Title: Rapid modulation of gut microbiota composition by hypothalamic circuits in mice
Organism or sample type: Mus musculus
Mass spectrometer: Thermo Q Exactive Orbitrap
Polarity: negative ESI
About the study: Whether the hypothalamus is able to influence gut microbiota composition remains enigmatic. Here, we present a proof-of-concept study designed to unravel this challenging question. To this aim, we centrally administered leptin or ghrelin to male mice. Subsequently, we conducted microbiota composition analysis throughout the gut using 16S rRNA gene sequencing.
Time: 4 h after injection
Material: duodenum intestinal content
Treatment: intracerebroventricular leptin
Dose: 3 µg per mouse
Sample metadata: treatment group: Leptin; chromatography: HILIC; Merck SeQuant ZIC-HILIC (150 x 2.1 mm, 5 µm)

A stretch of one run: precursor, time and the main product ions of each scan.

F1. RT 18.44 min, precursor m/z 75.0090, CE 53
mz           Relative
51.564       8
75.009       100

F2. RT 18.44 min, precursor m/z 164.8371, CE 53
mz           Relative
78.960       77
96.961       22
138.071      20
164.837      100

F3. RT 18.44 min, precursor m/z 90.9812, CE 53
mz           Relative
51.682       92
51.722       90
74.055       95
78.351       93
82.121       90
82.518       92
84.023       100

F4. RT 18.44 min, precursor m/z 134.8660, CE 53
mz           Relative
58.927       10
65.015       24
89.025       35
92.026       81
115.903      12
128.123      12
129.102      12
134.867      100

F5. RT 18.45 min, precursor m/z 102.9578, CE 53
mz           Relative
50.134       85
55.029       100
62.894       90
74.695       86
84.502       83
88.584       90
97.232       93

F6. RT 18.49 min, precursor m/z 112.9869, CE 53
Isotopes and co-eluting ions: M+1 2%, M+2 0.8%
mz           Relative
68.996       100
112.987      3

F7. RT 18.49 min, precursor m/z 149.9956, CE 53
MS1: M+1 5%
mz           Relative
58.916       71
73.038       62
91.990       100
115.945      82

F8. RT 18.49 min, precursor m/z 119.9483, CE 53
mz           Relative
55.952       4
61.988       100
63.970       5
69.075       5
95.921       5

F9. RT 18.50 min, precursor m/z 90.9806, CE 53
mz           Relative
53.105       91
63.173       100

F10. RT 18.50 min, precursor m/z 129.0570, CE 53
mz           Relative
65.396       13
65.716       11
84.944       100
93.207       11
105.005      10
107.640      11
119.036      12

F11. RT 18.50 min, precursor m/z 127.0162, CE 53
mz           Relative
56.975       7
82.946       100
91.991       24

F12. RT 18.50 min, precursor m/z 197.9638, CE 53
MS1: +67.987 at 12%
mz           Relative
61.988       100
68.996       18
75.921       9
91.993       14

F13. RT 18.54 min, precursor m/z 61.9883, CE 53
mz           Relative
61.988       100

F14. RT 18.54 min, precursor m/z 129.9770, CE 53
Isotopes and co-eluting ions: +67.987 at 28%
mz           Relative
55.919       2
61.988       100
67.940       3
79.075       3
88.041       3
92.912       3

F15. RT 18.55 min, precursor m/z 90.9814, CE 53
mz           Relative
61.733       90
63.067       100

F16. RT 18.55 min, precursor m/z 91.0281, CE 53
mz           Relative
51.099       96
52.931       92
63.874       100

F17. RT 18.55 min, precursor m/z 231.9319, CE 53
mz           Relative
53.396       21
61.988       100
99.927       29

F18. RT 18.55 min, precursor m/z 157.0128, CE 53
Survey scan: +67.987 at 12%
mz           Relative
59.001       30
59.700       32
75.514       36
89.025       100
139.647      35

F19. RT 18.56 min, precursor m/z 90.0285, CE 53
mz           Relative
58.694       38
90.028       100

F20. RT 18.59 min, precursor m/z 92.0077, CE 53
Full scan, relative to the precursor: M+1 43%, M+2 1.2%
mz           Relative
51.014       82
63.562       100
73.441       90
76.463       93

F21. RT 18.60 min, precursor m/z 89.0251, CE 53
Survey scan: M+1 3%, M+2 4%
mz           Relative
55.980       2
71.014       3
87.009       3
89.025       100

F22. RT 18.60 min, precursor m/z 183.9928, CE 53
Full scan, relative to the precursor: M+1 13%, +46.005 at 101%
mz           Relative
51.986       5
57.975       6
68.996       100
69.056       6
69.999       36
96.906       6
112.987      14
113.990      19

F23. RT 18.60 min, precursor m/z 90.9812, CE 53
mz           Relative
58.208       100
86.864       92

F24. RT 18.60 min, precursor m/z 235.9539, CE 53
mz           Relative
53.975       3
61.988       100
91.993       5
110.032      4

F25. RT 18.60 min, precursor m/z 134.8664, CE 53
mz           Relative
65.015       30
66.010       15
70.939       13
88.954       16
89.025       35
91.990       19
92.026       82
103.856      15
119.996      13
134.867      100

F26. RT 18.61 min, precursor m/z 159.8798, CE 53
mz           Relative
59.960       13
60.946       11
61.988       100
141.870      24
159.880      25

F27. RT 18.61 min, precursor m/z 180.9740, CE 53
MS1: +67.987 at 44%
mz           Relative
53.430       62
63.226       72
70.689       71
74.637       82
77.484       66
78.363       77
80.624       90
90.377       77
91.988       99
91.993       100
118.359      75
130.080      89
140.394      74
148.622      78

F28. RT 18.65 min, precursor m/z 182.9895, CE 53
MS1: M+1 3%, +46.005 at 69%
mz           Relative
68.996       100
112.987      25

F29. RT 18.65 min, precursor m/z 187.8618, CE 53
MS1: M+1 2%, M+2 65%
mz           Relative
61.988       100
141.869      59
159.880      41
187.863      6

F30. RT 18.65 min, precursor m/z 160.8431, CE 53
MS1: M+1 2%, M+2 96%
mz           Relative
50.917       6
62.886       6
74.096       7
105.997      7
121.091      7
160.844      100
